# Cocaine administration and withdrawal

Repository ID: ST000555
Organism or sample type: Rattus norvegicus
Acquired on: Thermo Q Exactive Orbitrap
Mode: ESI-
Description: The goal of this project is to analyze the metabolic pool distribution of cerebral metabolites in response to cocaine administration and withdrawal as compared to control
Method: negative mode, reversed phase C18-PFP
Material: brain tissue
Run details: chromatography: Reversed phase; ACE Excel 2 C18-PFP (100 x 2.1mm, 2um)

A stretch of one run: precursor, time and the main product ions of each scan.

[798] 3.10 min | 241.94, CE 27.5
224.85;100

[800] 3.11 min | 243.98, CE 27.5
226.03;10
226.89;100

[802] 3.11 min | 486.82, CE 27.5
224.98;6
226.98;6
241.95;100
243.12;17
243.94;82

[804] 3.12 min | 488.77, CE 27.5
227.02;6
241.99;63
243.00;63
243.95;100
245.05;64
265.14;7

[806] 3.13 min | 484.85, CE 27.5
225.02;6
241.95;100

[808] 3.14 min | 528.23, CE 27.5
334.23;29
335.15;5
366.12;100
367.20;14

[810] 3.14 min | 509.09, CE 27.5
225.02;20
226.48;7
227.13;15
241.93;96
242.96;17
243.98;100
245.01;5
265.11;9
464.31;5
490.14;6

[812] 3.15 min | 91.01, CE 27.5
58.94;4
70.91;8
89.03;6
90.89;100

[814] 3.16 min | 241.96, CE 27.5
224.87;100
226.00;8

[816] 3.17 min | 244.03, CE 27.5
226.03;11
226.96;100
228.01;9

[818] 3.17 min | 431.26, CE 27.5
243.12;6
273.10;12
274.31;4
275.10;11
305.10;16
319.13;95
320.23;12
349.13;54
350.16;11
351.21;100
352.29;23
413.06;8

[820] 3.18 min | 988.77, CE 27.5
877.20;4
909.13;4
949.19;5
957.69;100
958.53;24
966.68;81
967.51;14
970.86;15
971.70;9

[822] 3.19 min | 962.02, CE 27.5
543.62;5
677.75;5
705.91;5
798.86;4
819.70;4
855.60;12
856.51;5
877.74;17
878.44;4
882.13;11
882.80;10
883.57;6
904.61;8
917.43;4
930.74;15
939.69;100
940.48;20
941.09;4

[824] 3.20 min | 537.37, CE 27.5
180.16;4
185.27;4
208.10;4
225.11;4
226.11;5
228.07;100
229.25;8
291.26;4
292.31;9
312.21;22
322.85;6
327.13;11
346.36;5
356.17;8
363.20;7
476.04;5
492.19;8
493.18;23
494.27;15
505.34;8
514.83;12
517.97;12
519.12;38
520.13;25
522.26;5
527.23;6
530.01;10

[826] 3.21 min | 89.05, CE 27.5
58.96;1
74.97;1
88.82;100

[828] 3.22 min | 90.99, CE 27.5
58.88;6
70.89;9
88.91;4
91.00;100

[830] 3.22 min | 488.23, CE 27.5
376.18;8
406.17;12
408.19;100
409.17;19
470.17;5

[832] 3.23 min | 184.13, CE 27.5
69.17;7
89.01;38
96.88;10
101.08;8
102.90;5
109.13;7
125.11;18
136.96;12
139.08;68
140.10;28
141.03;39
142.96;6
152.13;5
153.09;5
155.00;8
156.97;10
164.93;100
166.02;33
167.10;18
183.89;5

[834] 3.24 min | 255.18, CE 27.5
86.89;13
113.97;4
123.03;18
124.79;7
158.06;4
163.11;5
167.06;9
170.16;6
179.24;8
181.05;6
183.05;23
190.98;7
192.01;37
192.93;29
193.91;9
194.93;6
197.18;6
205.02;6
209.90;28
211.01;36
212.32;28
222.10;100
223.05;9
224.01;17
225.02;12
225.99;37
227.09;7
228.02;8
232.89;7
234.48;9
236.07;88
237.05;83
237.97;37
239.28;6
240.37;4
255.34;31

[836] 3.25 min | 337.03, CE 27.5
293.08;100
294.07;7

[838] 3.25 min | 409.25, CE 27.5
329.23;100
330.34;22

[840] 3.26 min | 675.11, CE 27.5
277.01;10
293.15;37
294.16;5
337.05;100
338.12;16

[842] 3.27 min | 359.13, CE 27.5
313.26;12
314.99;100
316.12;19

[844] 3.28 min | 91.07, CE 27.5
58.97;7
70.92;7
88.89;4
90.95;100

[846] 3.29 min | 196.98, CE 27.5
124.95;100
153.04;5
164.99;29
179.03;4
180.84;10

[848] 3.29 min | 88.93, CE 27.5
71.01;1
88.88;100

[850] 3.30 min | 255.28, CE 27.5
86.92;5
131.00;6
180.15;16
193.16;5
211.04;100
212.03;14
226.90;5
235.97;7
237.16;23
240.39;6
255.23;15

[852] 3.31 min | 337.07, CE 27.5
292.15;4
293.07;100
294.12;12

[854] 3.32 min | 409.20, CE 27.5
281.08;17
282.17;19
283.03;6
329.27;100
330.31;14
365.20;5
391.15;7
392.19;5

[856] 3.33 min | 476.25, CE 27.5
194.01;4
281.04;100
281.99;11

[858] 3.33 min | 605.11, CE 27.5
284.27;9
355.11;10
395.30;4
412.21;17
414.07;100
415.14;7
421.27;8
442.35;5
497.53;6
546.16;8
561.45;10
562.50;6
582.32;4
586.24;8
587.00;19
587.99;20
589.09;4

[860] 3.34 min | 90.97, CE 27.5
59.03;4
70.99;10
88.99;4
91.00;100

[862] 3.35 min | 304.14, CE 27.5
260.11;100

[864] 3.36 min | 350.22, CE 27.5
211.12;13
245.08;22
263.07;100

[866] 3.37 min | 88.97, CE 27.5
88.11;5
88.92;100

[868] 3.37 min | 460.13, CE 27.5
281.00;100
282.17;11

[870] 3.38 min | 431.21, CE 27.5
241.18;11
243.16;8
273.16;30
274.10;5
275.20;21
287.10;5
290.25;6
305.10;43
306.16;10
317.10;5
319.07;81
320.11;16
349.13;100
350.08;22
351.20;74
352.23;13
387.18;4
412.22;6

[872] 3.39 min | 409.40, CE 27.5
329.28;100
330.30;22
391.21;10
392.25;4

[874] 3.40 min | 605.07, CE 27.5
412.18;16
414.08;100

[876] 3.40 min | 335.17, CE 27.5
96.88;100
205.11;8
249.18;5
290.96;21
294.96;9
